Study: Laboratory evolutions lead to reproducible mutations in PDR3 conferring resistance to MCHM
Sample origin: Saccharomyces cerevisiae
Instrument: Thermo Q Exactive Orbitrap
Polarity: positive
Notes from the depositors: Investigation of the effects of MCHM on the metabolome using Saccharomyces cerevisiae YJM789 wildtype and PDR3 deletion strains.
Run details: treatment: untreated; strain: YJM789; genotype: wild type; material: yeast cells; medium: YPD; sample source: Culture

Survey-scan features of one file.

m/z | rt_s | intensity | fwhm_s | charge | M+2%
97.515 | 189 | 8.3e5 | 22 | - | -
115.061 | 189 | 8.1e5 | 3 | - | -
74.531 | 189 | 7.9e5 | 5 | - | -
103.051 | 189 | 7.5e5 | 4 | - | -
74.033 | 189 | 7.5e5 | 5 | - | -
141.051 | 189 | 7.1e5 | 4 | - | -
205.017 | 189 | 6.8e5 | 22 | - | -
147.072 | 189 | 6.3e5 | 4 | - | -
82.014 | 189 | 6.0e5 | 5 | - | -
53.019 | 189 | 5.5e5 | 5 | - | -
169.046 | 189 | 5.5e5 | 5 | - | -
255.939 | 189 | 4.7e5 | 4 | - | -
139.963 | 189 | 4.4e5 | 13 | - | -
74.034 | 189 | 4.3e5 | 3 | - | -
248.148 | 189 | 4.1e5 | 22 | - | -
122.521 | 189 | 4.1e5 | 5 | - | -
137.988 | 189 | 3.8e5 | 24 | - | -
104.049 | 189 | 3.8e5 | 3 | - | -
92.041 | 189 | 3.6e5 | 4 | - | -
299.913 | 189 | 3.5e5 | 10 | - | -
185.964 | 189 | 3.5e5 | 8 | - | -
512.574 | 189 | 3.1e5 | 3 | - | -
211.068 | 189 | 3.1e5 | 3 | - | -
409.890 | 189 | 3.0e5 | 17 | - | -
203.007 | 189 | 2.9e5 | 4 | - | -
251.192 | 189 | 2.6e5 | 5 | - | -
201.478 | 189 | 2.5e5 | 6 | - | -
69.496 | 189 | 1.9e5 | 10 | - | -
110.017 | 190 | 2.0e6 | 8 | - | -
415.854 | 190 | 1.2e6 | 3 | 3 | -
555.595 | 190 | 1.1e6 | 4 | - | -
104.547 | 190 | 7.1e5 | 5 | - | -
118.526 | 190 | 6.1e5 | 22 | - | -
172.957 | 190 | 5.8e5 | 25 | - | -
182.977 | 190 | 5.7e5 | 10 | - | -
168.484 | 190 | 5.3e5 | 20 | - | -
213.983 | 190 | 5.0e5 | 22 | - | -
137.526 | 190 | 4.9e5 | 4 | - | -
160.965 | 190 | 4.2e5 | 10 | - | -
159.969 | 190 | 3.8e5 | 11 | - | -
72.938 | 190 | 3.2e5 | 11 | - | -
154.997 | 190 | 3.2e5 | 8 | - | -
197.012 | 190 | 3.1e5 | 11 | - | -
188.458 | 190 | 2.6e5 | 18 | - | -
174.954 | 190 | 2.3e5 | 18 | - | -
173.996 | 190 | 1.9e5 | 17 | - | -
156.966 | 190 | 1.9e5 | 19 | - | -
234.957 | 191 | 1.9e6 | 23 | - | -
88.510 | 191 | 1.9e6 | 10 | - | -
110.025 | 191 | 1.6e6 | 20 | - | -
186.957 | 191 | 7.7e5 | 65 | - | -
243.018 | 191 | 7.2e5 | 20 | - | -
175.492 | 191 | 6.6e5 | 8 | - | -
99.013 | 191 | 5.2e5 | 22 | - | -
163.991 | 191 | 4.0e5 | 22 | - | -
197.021 | 191 | 3.8e5 | 21 | - | -
276.897 | 191 | 3.3e5 | 9 | - | -
414.214 | 191 | 3.1e5 | 4 | - | -
193.930 | 191 | 2.9e5 | 21 | - | -
103.956 | 191 | 2.3e5 | 18 | - | -
131.022 | 191 | 2.1e5 | 10 | - | -
190.112 | 192 | 1.9e6 | 4 | 3 | -
156.593 | 192 | 1.3e6 | 5 | - | -
103.508 | 192 | 9.5e5 | 5 | - | -
264.967 | 192 | 8.7e5 | 22 | - | -
394.164 | 192 | 7.5e5 | 3 | - | -
393.913 | 192 | 6.9e5 | 3 | - | -
524.882 | 192 | 6.8e5 | 3 | - | -
104.508 | 192 | 6.4e5 | 6 | - | -
249.458 | 192 | 5.0e5 | 3 | - | -
291.110 | 192 | 4.2e5 | 3 | - | -
162.985 | 192 | 3.8e5 | 4 | - | -
95.502 | 192 | 3.8e5 | 4 | - | -
336.910 | 192 | 3.7e5 | 3 | - | -
183.982 | 192 | 3.3e5 | 24 | - | -
174.014 | 192 | 3.3e5 | 22 | - | -
305.994 | 192 | 2.9e5 | 21 | - | -
209.946 | 192 | 2.8e5 | 18 | - | -
108.023 | 192 | 2.5e5 | 10 | - | -
159.009 | 192 | 2.1e5 | 6 | - | -
97.040 | 192 | 1.8e5 | 6 | - | -
115.016 | 192 | 2.4e6 | 5 | - | -
194.975 | 192 | 1.8e6 | 5 | - | -
102.510 | 192 | 1.7e6 | 4 | - | -
130.522 | 192 | 1.6e6 | 17 | - | -
116.015 | 192 | 1.6e6 | 5 | - | -
251.167 | 192 | 8.5e5 | 5 | - | -
93.504 | 192 | 8.4e5 | 4 | - | -
192.124 | 192 | 6.1e5 | 5 | - | -
237.020 | 192 | 5.4e5 | 10 | - | -
408.543 | 192 | 5.2e5 | 3 | - | -
94.503 | 192 | 4.8e5 | 4 | - | -
167.780 | 192 | 4.6e5 | 3 | - | -
149.953 | 192 | 4.4e5 | 5 | - | -
119.014 | 192 | 4.3e5 | 10 | - | -
114.519 | 192 | 3.6e5 | 4 | - | -
258.187 | 192 | 3.2e5 | 5 | - | -
177.780 | 192 | 3.0e5 | 3 | - | -
151.950 | 192 | 2.7e5 | 3 | - | -
743.084 | 192 | 2.5e5 | 6 | - | -
209.986 | 192 | 2.5e5 | 3 | - | -
115.517 | 192 | 2.5e5 | 3 | - | -
566.257 | 192 | 2.2e5 | 3 | - | -
243.102 | 192 | 1.5e5 | 6 | - | -
110.017 | 193 | 1.4e6 | 3 | - | -
223.161 | 193 | 6.7e5 | 5 | - | -
252.163 | 193 | 3.5e5 | 4 | - | -
244.184 | 193 | 3.5e5 | 5 | - | -
196.994 | 193 | 3.1e5 | 19 | - | -
154.967 | 193 | 2.7e5 | 20 | - | -
129.103 | 193 | 1.8e5 | 6 | - | -
199.132 | 194 | 1.6e6 | 3 | - | -
208.653 | 194 | 1.5e6 | 5 | - | -
61.008 | 194 | 1.5e6 | 4 | - | -
194.650 | 194 | 1.3e6 | 6 | 2 | -
280.812 | 194 | 9.1e5 | 5 | 3 | -
434.426 | 194 | 4.6e5 | 3 | - | -
213.135 | 194 | 3.6e5 | 11 | - | -
175.583 | 194 | 3.6e5 | 3 | - | -
247.130 | 194 | 3.2e5 | 5 | - | -
266.166 | 194 | 3.2e5 | 4 | - | -
83.072 | 194 | 2.6e5 | 10 | - | -
279.165 | 195 | 1.4e6 | 5 | 3 | -
112.039 | 195 | 1.3e6 | 3 | - | -
222.656 | 195 | 4.9e5 | 6 | - | -
139.438 | 195 | 3.4e5 | 4 | - | -
189.980 | 195 | 3.3e5 | 22 | - | -
215.648 | 195 | 3.3e5 | 6 | - | -
418.242 | 195 | 3.0e5 | 3 | - | -
122.541 | 195 | 3.0e5 | 6 | - | -
273.174 | 195 | 2.8e5 | 4 | - | -
277.656 | 195 | 2.8e5 | 5 | - | -
130.102 | 195 | 2.4e5 | 5 | - | -
230.168 | 195 | 2.3e5 | 7 | - | -
430.433 | 196 | 1.3e6 | 4 | - | -
154.486 | 196 | 1.1e6 | 7 | - | -
430.684 | 196 | 8.4e5 | 3 | - | -
83.518 | 196 | 7.8e5 | 3 | - | -
573.575 | 196 | 6.7e5 | 3 | 3 | -
240.162 | 196 | 5.6e5 | 10 | - | -
103.533 | 196 | 4.9e5 | 8 | - | -
259.171 | 196 | 4.4e5 | 7 | - | -
173.117 | 196 | 4.3e5 | 9 | - | -
158.453 | 196 | 4.2e5 | 6 | - | -
198.491 | 196 | 4.2e5 | 21 | - | -
192.987 | 196 | 4.0e5 | 8 | - | -
191.089 | 196 | 3.7e5 | 9 | - | -
125.046 | 196 | 3.6e5 | 9 | - | -
340.834 | 196 | 3.3e5 | 4 | - | -
82.519 | 196 | 3.2e5 | 6 | - | -
184.003 | 196 | 3.2e5 | 10 | - | -
453.233 | 196 | 3.1e5 | 5 | 3 | -
174.002 | 196 | 3.1e5 | 7 | - | -
242.956 | 196 | 2.4e5 | 5 | - | -
280.993 | 196 | 2.3e5 | 4 | - | -
129.555 | 196 | 2.3e5 | 9 | - | -
143.778 | 196 | 2.2e5 | 5 | - | -
401.874 | 196 | 2.0e5 | 3 | - | -
82.023 | 196 | 2.3e6 | 8 | - | -
123.046 | 196 | 2.3e6 | 8 | - | -
255.944 | 196 | 2.0e6 | 6 | - | -
103.032 | 196 | 2.0e6 | 8 | - | -
185.024 | 196 | 1.9e6 | 7 | - | -
155.505 | 196 | 1.7e6 | 6 | - | -
171.006 | 196 | 1.6e6 | 8 | - | -
271.917 | 196 | 1.5e6 | 6 | - | -
163.491 | 196 | 1.2e6 | 7 | - | -
91.028 | 196 | 1.1e6 | 9 | - | -
146.500 | 196 | 1.1e6 | 6 | - | -
84.960 | 196 | 1.0e6 | 8 | - | -
123.546 | 196 | 9.7e5 | 7 | - | -
227.045 | 196 | 9.7e5 | 9 | - | -
190.505 | 196 | 9.1e5 | 7 | - | -
248.995 | 196 | 7.9e5 | 32 | - | -
106.029 | 196 | 7.7e5 | 8 | - | -
113.534 | 196 | 7.1e5 | 7 | - | -
167.515 | 196 | 6.7e5 | 4 | - | -
192.999 | 196 | 6.7e5 | 7 | - | -
205.515 | 196 | 6.2e5 | 6 | - | -
231.992 | 196 | 5.5e5 | 4 | - | -
70.511 | 196 | 5.4e5 | 7 | - | -
168.010 | 196 | 5.3e5 | 7 | - | -
169.991 | 196 | 5.1e5 | 7 | - | -
237.176 | 196 | 4.7e5 | 6 | - | -
82.020 | 196 | 4.6e5 | 5 | - | -
187.526 | 196 | 4.6e5 | 6 | - | -
103.035 | 196 | 4.6e5 | 8 | - | -
260.925 | 196 | 4.5e5 | 11 | - | -
167.506 | 196 | 4.5e5 | 8 | - | -
56.966 | 196 | 4.5e5 | 9 | - | -
193.974 | 196 | 4.4e5 | 42 | - | -
177.091 | 196 | 4.2e5 | 11 | - | -
226.146 | 196 | 4.1e5 | 10 | - | -
200.985 | 196 | 4.0e5 | 14 | - | -
414.551 | 196 | 4.0e5 | 4 | 3 | -
143.011 | 196 | 3.9e5 | 10 | - | -
126.542 | 196 | 3.9e5 | 8 | - | -
273.955 | 196 | 3.8e5 | 6 | - | -
376.532 | 196 | 3.7e5 | 4 | - | -
131.553 | 196 | 3.6e5 | 3 | - | -
